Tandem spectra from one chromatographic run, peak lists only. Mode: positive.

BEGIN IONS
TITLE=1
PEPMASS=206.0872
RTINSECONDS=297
74.905 2
85.037 21
103.017 7
105.036 100
106.039 12
120.036 3
122.018 4
122.056 62
123.087 3
124.047 3
163.026 5
165.099 3
180.961 4
189.099 3
190.963 3
206.088 94
END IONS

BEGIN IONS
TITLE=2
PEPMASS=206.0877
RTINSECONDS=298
85.036 8
102.058 2
103.020 5
105.035 70
106.037 2
118.927 2
120.036 3
120.943 2
122.056 66
123.058 4
125.946 3
132.040 2
133.971 2
160.073 4
162.045 2
166.068 2
176.941 2
180.946 2
187.939 2
196.932 1
206.086 100
END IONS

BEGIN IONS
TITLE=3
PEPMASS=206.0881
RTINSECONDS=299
84.053 11
85.038 12
103.021 3
105.036 76
107.051 3
122.033 4
122.056 47
123.905 4
142.949 3
165.060 2
170.884 3
181.931 2
206.088 100
END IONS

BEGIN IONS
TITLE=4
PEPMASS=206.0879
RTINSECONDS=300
85.035 2
98.020 5
103.021 6
104.971 3
105.035 100
106.037 5
122.056 30
123.060 4
123.977 2
129.907 4
132.931 3
135.926 5
140.021 2
149.018 2
178.033 3
196.976 3
206.087 78
END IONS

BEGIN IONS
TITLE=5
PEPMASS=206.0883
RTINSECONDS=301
79.031 14
85.002 5
85.037 10
86.040 3
103.017 4
104.992 5
105.013 8
105.037 100
106.014 3
106.042 8
106.922 5
116.893 4
122.057 71
123.061 12
154.813 5
188.000 4
206.087 81
END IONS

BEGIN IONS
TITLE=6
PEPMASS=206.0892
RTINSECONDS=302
79.027 3
85.037 6
86.043 3
93.929 3
102.060 6
103.019 4
105.037 80
106.928 2
122.028 3
122.058 64
123.060 3
132.930 4
140.015 2
153.923 3
181.001 4
184.942 5
188.020 3
190.016 2
206.088 100
END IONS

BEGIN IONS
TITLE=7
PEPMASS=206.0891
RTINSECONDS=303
79.031 8
85.039 5
102.057 3
103.021 11
105.035 100
106.022 2
106.040 3
106.958 3
116.014 3
122.057 54
123.026 3
123.059 3
134.900 4
188.014 3
197.890 3
206.087 46
END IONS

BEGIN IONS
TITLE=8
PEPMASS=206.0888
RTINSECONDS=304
80.032 4
85.038 15
86.069 5
105.007 9
105.036 100
106.040 9
122.059 44
131.000 5
146.047 4
184.027 4
198.872 4
203.008 5
206.088 99
END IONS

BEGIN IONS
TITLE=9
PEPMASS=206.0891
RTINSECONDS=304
80.032 3
85.037 7
93.929 5
102.057 3
105.036 100
106.041 6
106.947 3
122.057 59
148.970 6
160.925 3
179.024 2
180.960 3
181.024 3
188.014 3
206.088 95
END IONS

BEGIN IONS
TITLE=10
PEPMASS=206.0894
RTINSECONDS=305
79.030 5
85.034 10
103.023 9
104.910 4
105.036 94
106.038 10
107.996 5
115.020 4
120.041 6
122.057 52
123.062 3
170.021 4
184.030 5
188.010 3
206.088 100
END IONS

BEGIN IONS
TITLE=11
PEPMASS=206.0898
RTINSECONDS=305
79.006 6
84.932 3
85.039 4
97.960 3
102.933 5
102.979 6
103.013 4
105.038 100
106.019 3
106.041 3
118.967 4
122.030 6
122.058 54
123.053 7
143.028 5
148.042 4
161.946 3
164.921 3
164.992 5
187.005 4
188.006 4
192.938 6
204.055 5
206.090 91
END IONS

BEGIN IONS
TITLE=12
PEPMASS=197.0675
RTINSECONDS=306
98.026 7
99.084 7
113.040 6
115.923 17
117.942 7
141.955 10
153.043 11
154.025 33
169.077 14
172.918 8
197.066 100
END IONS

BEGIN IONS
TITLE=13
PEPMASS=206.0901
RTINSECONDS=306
79.029 4
84.049 4
85.036 9
102.059 6
102.937 4
105.036 100
106.028 11
106.044 13
112.915 4
122.021 6
122.058 88
123.059 8
153.929 4
163.889 6
178.009 6
187.030 5
192.073 5
206.090 85
END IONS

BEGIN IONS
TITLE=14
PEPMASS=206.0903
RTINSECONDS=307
79.029 15
81.004 4
84.031 3
84.931 2
85.039 4
87.044 3
102.059 3
103.023 6
105.037 100
106.037 3
122.059 54
123.062 3
123.992 4
128.065 3
135.919 2
143.950 3
161.022 3
161.036 3
177.051 3
191.888 2
206.091 74
END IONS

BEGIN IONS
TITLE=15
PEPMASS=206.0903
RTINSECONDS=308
79.029 4
85.043 4
96.058 4
103.021 7
105.004 5
105.038 100
106.039 11
116.934 6
122.012 7
122.057 84
123.061 10
135.924 4
150.912 5
160.007 5
163.046 3
164.060 3
169.920 3
188.018 3
206.091 100
END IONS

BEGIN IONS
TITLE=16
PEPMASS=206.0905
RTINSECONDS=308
79.029 10
85.039 13
86.949 5
93.932 5
102.059 4
104.025 4
105.037 49
106.042 4
122.058 69
123.059 6
123.985 3
124.088 2
128.066 5
148.039 6
159.060 6
188.066 6
202.844 6
206.090 100
END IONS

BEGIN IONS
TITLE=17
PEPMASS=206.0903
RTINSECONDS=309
79.028 5
85.038 11
93.037 4
102.013 4
103.021 6
105.011 4
105.037 100
106.042 4
122.059 73
124.995 3
134.950 6
147.032 4
164.031 5
177.917 4
178.992 3
206.088 97
END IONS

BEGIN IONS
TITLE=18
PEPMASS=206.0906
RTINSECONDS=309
74.912 4
85.038 13
86.944 3
102.999 2
103.024 7
105.038 100
106.041 6
110.929 4
118.025 4
122.058 65
141.973 4
145.889 4
161.078 4
162.919 4
163.038 3
165.058 4
184.900 2
185.111 2
206.091 80
END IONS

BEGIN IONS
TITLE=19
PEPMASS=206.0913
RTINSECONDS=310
77.015 7
79.032 7
85.042 6
102.059 9
103.022 7
105.037 100
105.119 6
110.975 5
122.061 53
123.060 6
125.940 6
137.017 5
139.940 6
160.964 4
186.937 4
203.086 4
206.092 86
END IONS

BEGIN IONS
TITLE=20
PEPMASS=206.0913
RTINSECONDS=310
79.031 3
85.038 14
102.938 6
102.997 5
103.023 6
105.037 80
106.040 6
117.920 3
121.062 2
122.059 69
123.062 3
148.041 2
155.951 3
176.024 3
206.091 100
END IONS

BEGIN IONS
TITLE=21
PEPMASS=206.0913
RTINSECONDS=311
77.010 4
79.026 2
85.040 4
85.049 5
95.017 7
102.060 5
105.038 78
106.029 5
122.059 74
123.056 5
156.920 2
165.046 3
181.920 4
206.090 100
END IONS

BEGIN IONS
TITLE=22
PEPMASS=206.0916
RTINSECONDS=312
79.030 7
85.040 4
103.020 5
105.037 55
106.037 4
122.059 56
123.063 3
147.170 3
165.026 3
169.010 4
188.014 4
206.092 100
END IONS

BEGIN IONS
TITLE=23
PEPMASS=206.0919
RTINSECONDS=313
79.005 5
79.032 5
85.039 18
103.015 4
105.037 86
106.041 9
116.950 7
120.913 6
122.060 59
124.069 7
153.985 4
156.153 3
170.010 6
170.068 5
170.960 5
171.038 3
181.893 9
206.093 100
END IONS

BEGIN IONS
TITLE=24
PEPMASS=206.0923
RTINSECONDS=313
102.061 6
103.025 7
105.038 100
122.031 7
122.059 62
123.066 19
125.947 6
146.011 6
146.056 5
166.042 5
200.971 9
206.091 77
END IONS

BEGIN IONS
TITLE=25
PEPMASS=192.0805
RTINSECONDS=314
74.910 9
88.049 7
97.904 4
103.022 18
105.039 100
105.073 4
111.022 6
118.980 6
121.039 6
122.035 11
122.060 60
140.904 7
149.897 6
189.969 6
192.082 71
END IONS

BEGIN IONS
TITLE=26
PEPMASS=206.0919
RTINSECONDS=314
85.039 10
103.013 5
105.004 6
105.038 100
106.040 3
122.058 79
123.065 7
135.917 6
144.034 3
155.096 4
161.038 3
161.957 3
164.979 5
173.990 4
177.087 4
188.013 3
206.092 76
END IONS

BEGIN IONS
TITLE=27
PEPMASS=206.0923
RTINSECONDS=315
79.037 2
85.042 5
90.951 7
105.016 5
105.038 100
122.057 38
123.061 7
135.915 4
143.030 5
147.047 5
150.983 5
200.844 3
206.092 77
END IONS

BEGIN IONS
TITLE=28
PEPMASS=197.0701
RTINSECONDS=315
96.998 5
109.067 5
124.075 5
125.927 4
131.912 14
139.953 5
140.911 5
150.948 7
151.997 7
152.999 6
154.027 20
160.999 4
169.084 9
170.134 5
171.894 3
177.948 4
186.920 5
193.895 8
197.070 100
END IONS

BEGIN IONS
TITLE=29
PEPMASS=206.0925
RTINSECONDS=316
80.923 7
85.037 26
104.867 4
105.038 100
106.043 5
107.045 4
122.060 98
123.061 5
125.946 3
146.020 4
150.019 4
169.044 3
178.009 4
206.095 90
END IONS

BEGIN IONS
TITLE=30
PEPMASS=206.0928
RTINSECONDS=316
81.013 4
85.038 10
94.006 3
98.943 1
102.059 3
105.039 53
106.039 10
122.015 2
122.061 72
123.061 2
123.081 4
125.050 3
135.927 2
146.013 2
188.929 2
193.849 3
206.093 100
END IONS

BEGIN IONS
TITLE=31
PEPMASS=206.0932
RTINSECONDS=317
81.043 4
85.038 3
95.022 5
104.997 3
105.039 100
106.040 13
106.874 3
120.937 3
122.062 42
161.852 3
164.959 4
206.094 83
END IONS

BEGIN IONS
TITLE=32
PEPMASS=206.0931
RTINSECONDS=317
77.016 8
79.033 8
102.063 4
105.038 100
106.844 3
118.031 4
122.061 48
124.062 3
128.064 4
141.919 3
145.981 2
163.917 3
191.031 3
199.926 2
206.093 94
END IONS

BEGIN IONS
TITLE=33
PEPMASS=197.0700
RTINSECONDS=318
76.988 6
81.046 13
98.027 7
100.045 6
131.919 9
141.100 10
144.969 10
150.917 6
154.024 19
169.082 5
171.086 7
174.844 7
181.901 4
190.859 10
190.934 5
197.070 100
END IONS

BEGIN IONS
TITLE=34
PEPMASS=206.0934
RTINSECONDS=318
79.036 4
85.038 8
102.062 11
105.012 5
105.039 100
106.040 3
107.037 5
122.010 3
122.060 69
123.064 3
125.948 4
189.027 4
206.091 91
END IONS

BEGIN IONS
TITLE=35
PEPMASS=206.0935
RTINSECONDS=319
77.019 6
85.040 19
98.946 4
102.058 5
105.039 71
106.045 4
122.012 6
122.061 70
123.064 4
125.953 4
128.068 4
134.941 5
148.044 4
161.024 5
176.939 4
179.031 3
179.890 7
206.094 100
END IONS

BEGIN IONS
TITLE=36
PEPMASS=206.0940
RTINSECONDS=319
79.030 4
85.041 12
105.039 100
106.043 11
120.044 3
122.060 78
123.065 7
135.053 4
157.854 5
164.033 5
206.095 88
END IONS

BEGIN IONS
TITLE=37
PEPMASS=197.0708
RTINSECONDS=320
74.909 12
98.030 7
100.048 5
101.917 7
120.920 7
123.048 7
124.073 12
125.045 3
125.081 4
137.032 6
140.902 5
144.933 5
150.997 7
153.102 10
154.024 11
169.085 8
172.927 10
173.003 9
173.934 7
174.921 8
175.123 3
182.036 7
197.070 100
END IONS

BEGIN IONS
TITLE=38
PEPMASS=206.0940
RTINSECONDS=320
84.935 5
85.037 3
103.031 6
105.040 99
106.040 13
109.907 6
120.915 7
121.051 6
122.060 61
161.021 7
188.009 3
190.904 5
206.094 100
END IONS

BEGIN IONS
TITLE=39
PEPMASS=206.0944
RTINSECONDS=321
79.030 2
85.041 8
102.052 2
102.933 3
105.039 100
106.043 12
107.028 5
122.060 83
123.064 2
148.963 4
161.968 7
178.023 3
206.094 99
END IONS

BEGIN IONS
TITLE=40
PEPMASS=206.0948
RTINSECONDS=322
79.028 7
79.038 7
85.046 7
91.927 4
103.026 4
103.142 5
105.039 100
122.059 35
123.062 5
128.073 6
135.936 5
142.960 5
143.026 5
167.911 6
186.993 5
192.984 4
193.040 6
206.096 88
END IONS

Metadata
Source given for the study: Escherichia coli
Instrument: maXis 4G
Preparation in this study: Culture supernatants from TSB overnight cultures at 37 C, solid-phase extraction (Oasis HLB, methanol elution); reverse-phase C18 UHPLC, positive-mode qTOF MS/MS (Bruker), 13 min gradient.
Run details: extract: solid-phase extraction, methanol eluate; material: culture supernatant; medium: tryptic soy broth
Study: AMG Bloom Attack
